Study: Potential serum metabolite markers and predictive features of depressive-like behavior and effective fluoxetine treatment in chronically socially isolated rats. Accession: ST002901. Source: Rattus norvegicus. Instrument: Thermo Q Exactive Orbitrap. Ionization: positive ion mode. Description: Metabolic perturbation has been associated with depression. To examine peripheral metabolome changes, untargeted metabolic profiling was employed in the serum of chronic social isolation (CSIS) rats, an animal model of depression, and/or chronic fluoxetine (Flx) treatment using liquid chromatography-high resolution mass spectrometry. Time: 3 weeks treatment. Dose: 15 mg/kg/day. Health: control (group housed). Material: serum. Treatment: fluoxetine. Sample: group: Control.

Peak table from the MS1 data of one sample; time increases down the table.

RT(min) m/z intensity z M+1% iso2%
7.13 312.1101 4.2e6 1 12 4
7.13 267.1153 1.9e6 1 12 5
7.18 116.1067 2.7e7 1 6 -
7.18 266.1378 2.5e6 - - -
7.24 244.1536 2.9e6 1 13 -
7.24 245.1851 2.5e6 1 10 -
7.24 174.1233 2.4e6 1 7 -
7.24 118.0860 1.9e6 - - -
7.29 61.0398 6.9e6 - - -
7.40 232.1537 1.9e8 1 12 1
7.40 83.0601 1.9e8 1 5 -
7.40 60.0445 2.1e6 1 4 -
7.40 102.0660 1.7e6 - - -
7.51 81.0446 6.0e6 - - -
7.51 112.0503 3.3e6 - - -
7.51 102.0911 2.8e6 1 5 -
7.51 173.0917 2.1e6 1 9 -
7.62 202.1070 7.7e6 1 10 -
7.62 86.0962 3.5e6 1 5 -
7.73 130.1224 3.7e6 1 7 -
7.78 226.0815 3.6e6 - - -
7.78 367.1488 2.3e6 1 18 -
7.78 112.0503 1.8e6 - - -
7.84 160.1327 4.1e6 - - -
7.84 60.0445 2.0e6 - - -
7.89 218.1381 4.0e8 1 11 1
7.89 83.0602 1.8e8 1 0 -
7.89 84.0635 8.6e6 - - -
7.89 466.3276 4.5e6 1 23 -
7.89 464.3118 4.1e6 - - -
7.89 104.1067 3.3e6 - - -
7.89 182.9847 1.9e6 - - -
7.89 85.0280 1.8e6 - - -
7.89 144.1015 1.6e6 - - -
7.95 160.1328 2.7e7 1 8 -
7.95 100.0754 9.2e6 1 5 -
7.95 438.2963 5.8e6 1 23 -
7.95 61.0398 5.7e6 - - -
7.95 118.0859 2.1e6 - - -
8.00 502.2913 1.4e7 1 27 -
8.00 132.1016 9.9e6 - - -
8.00 338.0857 5.4e6 1 16 -
8.00 166.0858 3.0e6 - - -
8.00 526.2911 2.4e6 1 34 -
8.00 60.0445 1.9e6 - - -
8.06 482.3231 2.6e7 1 24 3
8.06 207.1123 1.6e7 1 10 -
8.06 480.3075 6.6e6 1 25 -
8.06 468.3071 2.1e6 1 25 -
8.11 173.1281 6.4e7 - - -
8.11 454.2917 2.9e7 1 23 3
8.11 478.2915 9.5e6 1 23 -
8.11 180.1451 4.8e6 - - -
8.11 601.3330 2.9e6 1 31 -
8.11 583.3225 2.6e6 1 30 -
8.17 72.0807 9.5e6 1 8 -
8.22 830.5669 1.1e7 1 51 -
8.28 810.5995 1.1e8 1 50 16
8.28 806.5680 3.9e7 1 50 -
8.28 808.5828 3.8e7 1 45 -
8.28 834.5984 2.5e7 1 50 -
8.28 836.6124 1.3e7 1 46 23
8.28 126.0659 1.2e7 - - -
8.28 76.0755 1.1e7 1 6 -
8.28 104.1067 1.1e7 - - -
8.28 832.5805 5.9e6 - - -
8.28 824.6132 3.1e6 1 46 -
8.28 822.5974 2.9e6 - - -
8.28 766.5727 2.5e6 - - -
8.34 782.5683 1.0e8 1 49 -
8.34 796.5832 1.3e7 1 49 19
8.34 151.1438 7.9e6 1 5 -
8.34 794.6036 3.0e6 - - -
8.34 780.5520 2.6e6 1 47 -
8.40 786.5988 9.1e7 1 48 15
8.40 826.5927 3.6e6 1 50 -
8.40 768.5876 2.8e6 - - -
8.40 800.6132 2.0e6 1 53 -
8.45 166.0859 3.0e8 1 10 -
8.45 104.1068 2.8e8 1 0 -
8.45 120.0805 2.5e8 1 9 -
8.45 758.5679 2.0e8 1 47 -
8.45 176.1130 5.3e7 - - -
8.45 129.1043 3.9e7 - - -
8.45 105.1101 1.7e7 1 2 -
8.45 118.0648 1.5e7 1 8 -
8.45 144.0804 1.2e7 1 11 -
8.45 744.5518 1.2e7 1 44 -
8.45 772.5826 1.0e7 1 47 -
8.45 732.5519 8.9e6 1 43 -
8.45 103.0540 8.7e6 - - -
8.45 746.5661 6.7e6 1 41 -
8.45 798.5617 5.2e6 1 43 -
8.45 175.1096 4.2e6 - - -
8.45 756.5511 3.2e6 1 44 -
8.45 128.1009 2.8e6 - - -
8.45 730.5364 2.7e6 1 45 -
8.45 207.1122 1.9e6 - - -
8.45 124.0849 1.9e6 - - -
8.45 152.1072 1.8e6 - - -
8.45 149.0593 1.8e6 - - -
8.45 131.0488 1.7e6 - - -
8.51 734.5674 1.9e7 1 44 11
8.51 802.5931 7.0e6 1 45 13
8.51 746.6034 3.9e6 1 46 -
8.51 800.5764 3.6e6 1 43 -
8.51 720.5518 3.4e6 1 48 -
8.51 748.5819 2.6e6 - - -
8.51 706.5362 2.4e6 - - -
8.56 204.1226 1.3e8 1 10 1
8.56 774.5621 1.5e7 1 47 14
8.56 720.5876 2.7e6 1 46 -
8.56 842.5873 2.2e6 1 55 17
8.56 840.5710 1.7e6 1 51 -
8.61 86.0961 1.6e8 1 5 -
8.61 139.1186 7.5e7 - - -
8.61 133.1048 7.0e7 1 2 -
8.61 159.1123 1.2e7 1 8 -
8.61 92.1100 8.9e6 - - -
8.61 132.0975 7.3e6 - - -
8.61 132.1068 6.6e6 - - -
8.61 132.0964 6.3e6 - - -
8.61 814.5564 5.5e6 1 51 20
8.61 209.0914 5.0e6 - - -
8.61 134.1056 4.4e6 - - -
8.61 132.0949 3.6e6 - - -
8.61 100.0754 3.2e6 - - -
8.61 830.5508 3.1e6 1 53 20
8.61 138.1152 3.0e6 - - -
8.61 858.5822 2.5e6 1 47 14
8.67 114.0659 4.1e8 - - -
8.67 115.0628 4.3e6 - - -
8.67 132.1058 2.8e6 - - -
8.72 112.0503 3.6e8 1 4 -
8.72 228.0971 6.7e7 - - -
8.72 341.1555 4.3e7 - - -
8.72 238.0985 1.0e7 1 15 36
8.78 146.1172 4.3e7 1 7 -
8.78 100.0754 3.7e6 - - -
8.78 805.6189 3.6e6 - - -
8.78 807.6328 1.7e6 1 44 -
8.83 86.0963 1.0e8 - - -
8.83 92.1100 1.1e7 - - -
8.83 809.6502 2.2e6 1 52 -
8.83 133.0986 1.8e6 - - -
8.89 813.6817 3.6e7 1 50 22
8.89 811.6661 1.6e7 1 53 -
8.89 785.6502 5.4e6 1 52 -
8.89 799.6662 4.6e6 1 46 -
8.89 146.0594 3.5e6 - - -
8.89 801.6810 2.8e6 1 50 14
8.89 262.1640 1.6e6 - - -
8.94 703.5734 8.7e7 1 43 -
8.94 126.0659 3.1e7 - - -
8.94 258.1076 2.1e7 - - -
8.94 701.5570 1.1e7 - - -
8.94 81.0446 7.6e6 - - -
8.94 731.6035 3.7e6 - - -
8.94 787.6656 3.6e6 1 47 12
8.94 203.1385 3.2e6 - - -
8.94 95.0602 3.0e6 - - -
8.94 123.0550 2.2e6 - - -
8.94 729.5880 2.0e6 1 40 -
9.00 188.0702 4.0e8 1 12 -
9.00 205.0967 3.4e8 1 12 -
9.00 83.0602 1.4e8 - - -
9.00 118.0648 2.6e7 1 8 -
9.00 144.0805 2.4e7 1 9 -
9.00 132.0805 1.3e7 - - -
9.00 171.1124 1.3e7 - - -
9.00 170.0596 8.8e6 - - -
9.00 143.0726 4.8e6 - - -
9.00 117.0570 3.4e6 - - -
9.00 130.0648 3.1e6 - - -
9.00 106.0860 2.4e6 - - -
9.00 675.5416 2.2e6 - - -
9.00 160.0753 2.0e6 - - -
9.05 130.0860 5.1e6 - - -
9.11 544.3391 2.1e8 1 31 -
9.11 568.3383 3.2e7 1 29 -
9.11 570.3543 1.6e7 1 34 -
9.11 546.3547 1.4e7 1 34 -
9.11 572.3698 6.9e6 - - -
9.11 184.0728 6.3e6 1 5 -
9.11 538.3856 6.0e6 1 32 -
9.11 550.3855 5.3e6 1 29 -
9.11 552.4014 2.9e6 - - -
9.16 524.3704 3.7e8 1 29 5
9.16 522.3549 1.3e8 1 28 -
9.16 510.3546 3.9e7 1 27 4
9.16 548.3707 4.1e6 1 34 -
9.16 536.3703 2.7e6 - - -
9.16 542.3230 2.3e6 1 28 -
9.22 520.3392 2.2e8 1 29 -
9.22 150.0581 5.8e7 1 6 4
9.22 133.0316 1.0e7 1 5 4
9.22 508.3391 4.5e6 1 28 -
9.22 496.3696 2.9e6 - - -
9.22 104.0526 2.4e6 - - -
9.22 518.3228 2.1e6 1 36 -
